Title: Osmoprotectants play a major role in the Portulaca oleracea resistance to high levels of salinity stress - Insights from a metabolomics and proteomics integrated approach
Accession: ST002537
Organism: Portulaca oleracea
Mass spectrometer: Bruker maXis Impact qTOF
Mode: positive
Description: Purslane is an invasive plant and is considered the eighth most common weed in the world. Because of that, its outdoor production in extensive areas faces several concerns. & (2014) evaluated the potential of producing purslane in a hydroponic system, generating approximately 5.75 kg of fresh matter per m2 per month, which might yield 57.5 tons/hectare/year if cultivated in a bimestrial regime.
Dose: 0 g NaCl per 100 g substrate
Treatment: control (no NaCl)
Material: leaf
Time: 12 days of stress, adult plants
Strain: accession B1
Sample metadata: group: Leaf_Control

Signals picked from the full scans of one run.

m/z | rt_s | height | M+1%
310.913 | 86 | 2.4e3 | -
299.221 | 86 | 3.2e3 | -
376.270 | 86 | 2.5e3 | 37
600.418 | 87 | 1.8e4 | -
510.355 | 90 | 2.8e3 | -
743.435 | 91 | 1.8e3 | 57
824.551 | 92 | 3.3e3 | 39
829.504 | 92 | 2.7e3 | 58
533.280 | 94 | 2.3e3 | -
813.512 | 94 | 3.5e3 | 52
457.261 | 95 | 1.8e3 | -
353.266 | 95 | 2.8e3 | -
583.415 | 97 | 3.4e3 | -
600.418 | 98 | 2.3e4 | -
304.261 | 98 | 3.1e3 | -
601.424 | 98 | 3.6e4 | 44
811.495 | 100 | 2.0e3 | 52
934.639 | 100 | 2.7e3 | 65
762.491 | 101 | 2.5e3 | 45
321.206 | 101 | 2.9e3 | -
955.568 | 101 | 2.0e3 | 70
639.382 | 103 | 1.9e3 | -
294.938 | 104 | 3.5e3 | -
288.921 | 107 | 3.4e3 | -
304.896 | 107 | 1.9e3 | -
909.536 | 108 | 3.7e3 | 70
368.425 | 110 | 1.7e3 | -
359.316 | 112 | 1.8e3 | -
381.298 | 112 | 3.9e3 | 23
600.418 | 113 | 1.3e4 | -
941.550 | 113 | 1.7e3 | -
310.311 | 114 | 2.7e3 | -
939.547 | 115 | 3.1e3 | 74
585.429 | 116 | 8.3e3 | 45
584.423 | 116 | 6.6e3 | -
740.523 | 118 | 1.7e3 | 66
710.474 | 118 | 1.9e3 | -
284.957 | 119 | 1.9e3 | -
429.241 | 120 | 1.3e4 | 27
834.539 | 122 | 3.2e3 | 49
391.285 | 122 | 2.2e4 | 28
413.267 | 122 | 2.1e4 | 30
760.512 | 123 | 2.2e3 | 53
371.316 | 124 | 7.6e3 | 32
1027.557 | 124 | 3.8e3 | 64
1095.544 | 124 | 2.9e3 | 62
1079.521 | 124 | 1.8e3 | -
463.379 | 124 | 1.8e3 | -
959.571 | 125 | 2.0e5 | 50
954.615 | 125 | 1.2e5 | 54
975.544 | 125 | 2.4e4 | 57
461.363 | 125 | 2.0e3 | 37
850.544 | 127 | 3.0e3 | 54
833.517 | 127 | 1.8e3 | -
585.355 | 127 | 5.6e3 | 49
712.492 | 131 | 3.0e3 | 57
762.528 | 133 | 2.3e3 | 46
584.423 | 135 | 2.7e3 | -
338.343 | 135 | 1.0e5 | 22
360.324 | 135 | 2.0e4 | 26
376.298 | 135 | 8.9e3 | 27
321.315 | 135 | 5.5e3 | 31
284.957 | 136 | 1.8e3 | -
568.429 | 139 | 3.5e4 | 53
551.426 | 139 | 2.4e4 | 46
956.630 | 139 | 1.2e4 | 53
961.586 | 140 | 1.4e4 | 56
441.298 | 142 | 2.8e3 | -
852.560 | 142 | 2.3e3 | 50
331.261 | 142 | 2.2e3 | -
737.494 | 142 | 2.0e3 | -
309.279 | 143 | 4.7e3 | 25
419.316 | 143 | 3.1e3 | -
294.938 | 143 | 2.8e3 | -
457.267 | 143 | 1.8e3 | -
736.491 | 144 | 3.6e3 | -
778.538 | 146 | 5.2e4 | 46
688.492 | 146 | 1.7e3 | 61
801.527 | 147 | 2.2e3 | 35
925.533 | 148 | 2.6e3 | 82
812.555 | 149 | 6.5e3 | -
714.506 | 149 | 3.8e3 | -
933.490 | 149 | 2.9e3 | 59
797.518 | 150 | 2.6e5 | 47
813.491 | 150 | 7.7e4 | 49
792.563 | 150 | 3.9e5 | 47
613.483 | 150 | 3.2e4 | 43
1572.046 | 150 | 1.0e4 | 110
865.504 | 150 | 3.9e3 | 69
1567.091 | 150 | 2.1e3 | 109
595.472 | 150 | 1.8e3 | 54
1588.022 | 150 | 1.7e3 | 111
446.372 | 151 | 7.9e3 | -
775.536 | 151 | 7.4e3 | 49
335.259 | 151 | 3.8e3 | -
721.501 | 151 | 7.3e3 | 41
445.368 | 152 | 2.4e4 | 33
549.488 | 152 | 9.6e3 | 37
738.528 | 152 | 5.2e3 | 68
485.361 | 153 | 7.1e3 | 40
743.483 | 153 | 2.6e3 | 48
501.334 | 153 | 5.1e3 | 29
932.630 | 154 | 1.0e4 | 58
937.585 | 155 | 1.3e4 | 65
415.358 | 155 | 3.0e3 | -
764.543 | 156 | 2.1e3 | 55
575.503 | 157 | 1.8e3 | -
747.517 | 157 | 1.8e3 | 61
469.329 | 158 | 2.7e3 | -
963.601 | 159 | 6.6e3 | 60
958.646 | 159 | 5.3e3 | 58
485.303 | 159 | 3.5e3 | 34
568.428 | 160 | 2.3e4 | 47
613.387 | 161 | 2.7e3 | -
601.387 | 162 | 5.9e3 | -
597.413 | 162 | 4.2e3 | 48
395.367 | 162 | 3.1e3 | -
585.413 | 162 | 7.8e3 | 39
383.368 | 163 | 6.4e3 | 39
738.507 | 163 | 7.4e3 | 52
602.390 | 163 | 2.1e3 | 55
285.279 | 163 | 1.9e3 | -
580.457 | 164 | 2.4e3 | -
745.498 | 164 | 1.8e3 | 57
340.357 | 164 | 1.7e3 | -
551.503 | 165 | 4.8e3 | 45
780.554 | 166 | 9.2e4 | 47
802.537 | 166 | 5.3e3 | 60
1194.818 | 166 | 4.4e3 | 79
740.543 | 166 | 3.7e3 | 43
723.517 | 166 | 3.8e3 | 55
311.295 | 169 | 2.7e3 | -
716.522 | 170 | 2.3e3 | 48
766.559 | 171 | 2.3e3 | 45
577.519 | 171 | 2.1e3 | 42
794.577 | 171 | 4.2e4 | 55
615.497 | 171 | 4.5e3 | 46
799.533 | 172 | 6.2e4 | 52
815.507 | 172 | 2.7e4 | 46
749.534 | 172 | 2.3e3 | 43
445.368 | 172 | 1.1e4 | 34
397.383 | 176 | 4.4e4 | 31
599.429 | 176 | 4.4e4 | 36
615.402 | 176 | 2.1e4 | 50
594.473 | 176 | 1.4e4 | 42
1175.867 | 176 | 4.7e3 | 79
939.601 | 177 | 1.1e4 | 48
934.646 | 177 | 7.5e3 | 64
667.416 | 177 | 1.9e3 | 54
1045.802 | 178 | 2.0e3 | 88
429.374 | 181 | 6.0e4 | 34
469.366 | 181 | 2.2e4 | 32
485.340 | 181 | 1.1e4 | 34
915.742 | 181 | 2.7e3 | 77
714.507 | 183 | 1.1e4 | 52
736.488 | 183 | 1.7e3 | 49
393.371 | 184 | 1.9e3 | -
740.523 | 186 | 8.4e3 | 44
778.536 | 186 | 7.7e3 | 58
756.555 | 187 | 1.3e5 | 45
453.335 | 187 | 4.5e3 | 48
914.511 | 187 | 2.0e3 | -
846.525 | 187 | 2.0e3 | -
794.510 | 187 | 1.8e3 | 46
485.355 | 187 | 1.8e3 | -
431.353 | 187 | 8.0e4 | 30
465.351 | 187 | 2.2e3 | 28
469.316 | 188 | 3.6e3 | -
485.304 | 188 | 3.4e3 | -
601.445 | 189 | 2.3e3 | 56
617.418 | 190 | 1.9e3 | 42
451.357 | 191 | 2.1e3 | -
409.383 | 191 | 2.0e3 | -
965.617 | 192 | 1.2e4 | 54
791.506 | 192 | 3.2e3 | 52
747.607 | 192 | 1.8e3 | 58
782.570 | 192 | 1.3e5 | 48
960.662 | 192 | 9.0e3 | 56
810.606 | 192 | 2.1e3 | 54
805.608 | 192 | 1.8e3 | -
405.373 | 193 | 2.3e3 | -
775.534 | 193 | 7.1e3 | 44
490.474 | 193 | 4.5e3 | 46
770.577 | 193 | 4.3e3 | 52
804.552 | 194 | 6.3e3 | 69
820.525 | 194 | 2.0e3 | 47
940.526 | 194 | 1.9e3 | -
821.586 | 195 | 1.8e3 | -
818.526 | 196 | 6.0e3 | 44
801.549 | 196 | 2.4e4 | 52
796.593 | 196 | 1.4e4 | 52
481.365 | 196 | 2.6e3 | 32
911.650 | 196 | 2.3e3 | -
817.522 | 197 | 1.0e4 | -
465.392 | 197 | 4.2e3 | -
443.410 | 197 | 4.0e3 | 34
910.646 | 198 | 4.0e3 | -
425.399 | 198 | 2.2e3 | 38
915.602 | 199 | 5.7e3 | 56
327.202 | 203 | 2.3e3 | -
936.662 | 205 | 4.0e3 | 67
941.617 | 206 | 6.6e3 | 63
550.628 | 207 | 2.0e3 | -
455.325 | 208 | 3.5e3 | -
416.365 | 208 | 1.4e4 | -
770.569 | 208 | 2.3e3 | -
438.347 | 209 | 3.8e3 | 47
738.504 | 209 | 2.4e3 | 51
716.522 | 210 | 1.4e4 | 48
417.371 | 210 | 9.3e3 | 30
415.357 | 210 | 8.4e3 | -
454.321 | 210 | 7.5e3 | -
635.463 | 210 | 2.2e3 | -
456.323 | 211 | 1.8e3 | -
630.509 | 213 | 2.5e3 | 55
758.570 | 214 | 1.1e5 | 46
780.552 | 214 | 7.4e3 | 49
651.438 | 214 | 3.5e3 | 46
916.526 | 215 | 2.5e3 | -
742.538 | 216 | 4.5e3 | 59
469.329 | 217 | 3.1e3 | -
962.677 | 219 | 4.1e3 | 66
967.633 | 220 | 6.1e3 | 63
784.586 | 222 | 9.7e4 | 47
806.567 | 222 | 7.0e3 | 41
777.549 | 222 | 5.9e3 | 50
772.593 | 222 | 2.8e3 | 52
793.523 | 222 | 2.9e3 | 46
787.595 | 224 | 3.3e3 | 21
395.388 | 224 | 2.0e3 | 29
803.564 | 229 | 7.3e3 | 67
929.504 | 230 | 6.1e3 | 73
819.538 | 230 | 3.7e3 | 68
945.478 | 230 | 2.3e3 | 86
798.609 | 231 | 5.4e3 | 53
907.521 | 231 | 3.1e4 | 62
906.514 | 231 | 1.5e4 | -
489.807 | 231 | 5.2e3 | -
485.811 | 231 | 2.4e3 | -
471.868 | 231 | 2.2e3 | -
471.795 | 232 | 5.9e3 | 15
453.785 | 232 | 2.3e3 | -
531.852 | 232 | 1.8e3 | -
381.410 | 235 | 4.2e3 | -
421.402 | 235 | 4.0e3 | -
382.413 | 235 | 2.0e3 | -
454.373 | 235 | 2.9e3 | -
898.714 | 238 | 2.0e3 | 66
447.377 | 238 | 2.3e3 | -
501.335 | 239 | 1.7e3 | -
453.369 | 239 | 8.9e3 | -
881.736 | 239 | 7.3e3 | 69
485.360 | 239 | 2.8e3 | -
431.388 | 240 | 1.2e5 | 28
468.337 | 240 | 1.9e4 | -
445.368 | 240 | 1.6e4 | 40
469.341 | 240 | 1.2e4 | 30
452.363 | 240 | 1.0e4 | -
897.711 | 240 | 3.0e3 | -
429.374 | 240 | 1.1e5 | -
430.380 | 240 | 8.5e4 | -
803.564 | 243 | 5.9e3 | -
734.571 | 243 | 1.8e3 | -
839.641 | 244 | 4.1e3 | -
816.656 | 244 | 6.0e3 | 52
838.638 | 245 | 7.3e3 | -
653.454 | 246 | 5.2e3 | 47
637.480 | 246 | 3.6e3 | 51
519.508 | 246 | 2.0e3 | -
854.612 | 246 | 2.0e3 | 85
718.538 | 246 | 6.5e3 | 51
632.525 | 246 | 4.1e3 | 58
518.505 | 247 | 4.4e3 | -
430.244 | 248 | 2.4e3 | -
493.423 | 249 | 2.2e3 | -
763.595 | 249 | 3.6e3 | -
918.542 | 250 | 3.4e3 | -
760.586 | 250 | 1.5e5 | 44
850.555 | 251 | 2.4e3 | -
471.441 | 251 | 1.7e3 | 41
782.567 | 251 | 7.9e3 | 54
509.397 | 252 | 1.7e3 | -
964.694 | 256 | 1.9e3 | 83
969.649 | 257 | 3.0e3 | 78
786.601 | 260 | 7.2e4 | 51
429.241 | 260 | 5.6e3 | -
774.609 | 260 | 3.1e3 | 64
795.539 | 260 | 2.5e3 | 56
779.565 | 260 | 5.7e3 | 64
808.583 | 260 | 4.9e3 | -
745.560 | 261 | 2.3e3 | -
413.267 | 261 | 9.0e3 | -
819.581 | 263 | 1.8e3 | 51
744.554 | 263 | 3.5e3 | -
809.585 | 266 | 2.7e3 | -
445.368 | 268 | 2.1e3 | -
805.580 | 271 | 4.9e3 | 58
800.625 | 271 | 2.6e3 | 65
821.556 | 271 | 2.3e3 | -
686.439 | 273 | 4.4e3 | -
663.454 | 274 | 4.5e4 | 52
852.654 | 274 | 1.9e3 | -
701.410 | 274 | 1.1e4 | 45
680.481 | 275 | 1.9e4 | 53
685.436 | 275 | 8.2e3 | -
629.454 | 279 | 1.0e4 | 46
608.525 | 279 | 7.6e3 | 46
591.499 | 279 | 2.3e3 | -
613.480 | 280 | 8.5e3 | 52
774.601 | 281 | 2.2e3 | -
634.540 | 284 | 3.9e3 | 53
655.470 | 284 | 5.7e3 | 53
639.496 | 284 | 4.7e3 | 48
294.939 | 285 | 3.5e3 | -
423.420 | 287 | 6.1e3 | 29
463.413 | 287 | 4.5e3 | 42
441.431 | 287 | 2.7e3 | 37
479.387 | 287 | 2.3e3 | 47
427.393 | 291 | 2.7e3 | -
429.373 | 294 | 3.7e3 | -
853.574 | 297 | 2.5e3 | -
784.583 | 298 | 1.8e4 | -
765.611 | 298 | 8.6e3 | 24
852.570 | 298 | 4.7e3 | -
762.602 | 299 | 3.9e5 | 42
800.557 | 299 | 3.9e3 | 53
921.562 | 299 | 2.9e3 | -
785.586 | 299 | 8.6e3 | -
920.558 | 300 | 5.3e3 | -
383.368 | 302 | 3.0e3 | -
883.646 | 303 | 2.4e3 | -
844.688 | 304 | 1.1e4 | 64
746.570 | 304 | 1.8e3 | 77
882.644 | 304 | 3.7e3 | -
866.670 | 305 | 1.4e4 | 61
846.694 | 306 | 2.4e3 | 36
788.617 | 310 | 3.8e4 | 49
471.795 | 311 | 1.9e3 | -
489.807 | 311 | 4.1e3 | -
810.598 | 312 | 2.5e3 | 57
427.394 | 313 | 3.2e3 | 38
409.383 | 317 | 2.7e3 | 42
611.544 | 320 | 3.2e3 | -
615.496 | 321 | 9.2e3 | 50
631.470 | 321 | 8.6e3 | 40
449.376 | 321 | 3.1e3 | 47
610.541 | 322 | 7.2e3 | -
465.350 | 322 | 2.7e3 | 46
313.274 | 322 | 2.4e3 | -
444.420 | 322 | 2.4e3 | -
802.642 | 322 | 1.8e3 | 57
807.597 | 323 | 2.9e3 | 57
570.385 | 328 | 2.5e3 | -
397.384 | 328 | 1.4e4 | -
642.515 | 329 | 1.8e3 | -
547.401 | 329 | 8.8e3 | -
569.382 | 329 | 6.5e3 | -
398.387 | 330 | 4.3e3 | 28
636.556 | 331 | 4.3e3 | 48
641.512 | 332 | 4.4e3 | -
657.486 | 333 | 3.6e3 | 51
413.378 | 336 | 2.5e3 | 32
880.686 | 339 | 2.4e3 | 66
414.271 | 341 | 3.0e3 | -
457.261 | 341 | 1.8e3 | -
1439.934 | 349 | 1.8e3 | -
657.487 | 349 | 3.0e3 | -
636.557 | 350 | 3.0e3 | -
641.512 | 350 | 2.6e3 | 48
960.523 | 350 | 4.3e3 | 81
918.530 | 350 | 2.1e3 | 41
893.542 | 351 | 1.0e5 | 71
937.531 | 351 | 2.3e3 | -
931.499 | 351 | 3.7e3 | 63
892.536 | 352 | 4.9e4 | -
915.525 | 352 | 1.2e4 | 73
984.516 | 352 | 1.8e3 | 45
938.535 | 353 | 2.0e3 | 62
907.523 | 353 | 1.7e3 | -
586.360 | 362 | 2.9e3 | -
607.471 | 362 | 1.7e3 | 50
585.357 | 366 | 7.0e3 | -
850.675 | 369 | 2.0e3 | 66
451.358 | 372 | 2.8e3 | 44
612.557 | 374 | 3.5e3 | 47
301.142 | 374 | 2.1e3 | -
633.486 | 375 | 5.7e3 | 45
617.513 | 375 | 4.9e3 | 60
894.701 | 377 | 5.1e3 | 64
872.719 | 377 | 3.7e3 | 67
580.545 | 384 | 2.2e3 | -
585.501 | 384 | 1.9e3 | -
601.475 | 385 | 3.1e3 | 51
471.796 | 387 | 2.5e3 | -
790.620 | 389 | 3.7e3 | -
750.627 | 389 | 3.7e3 | -
805.590 | 390 | 1.2e4 | 61
784.661 | 390 | 8.2e3 | 54
788.609 | 390 | 3.9e3 | -
789.615 | 390 | 6.4e3 | -
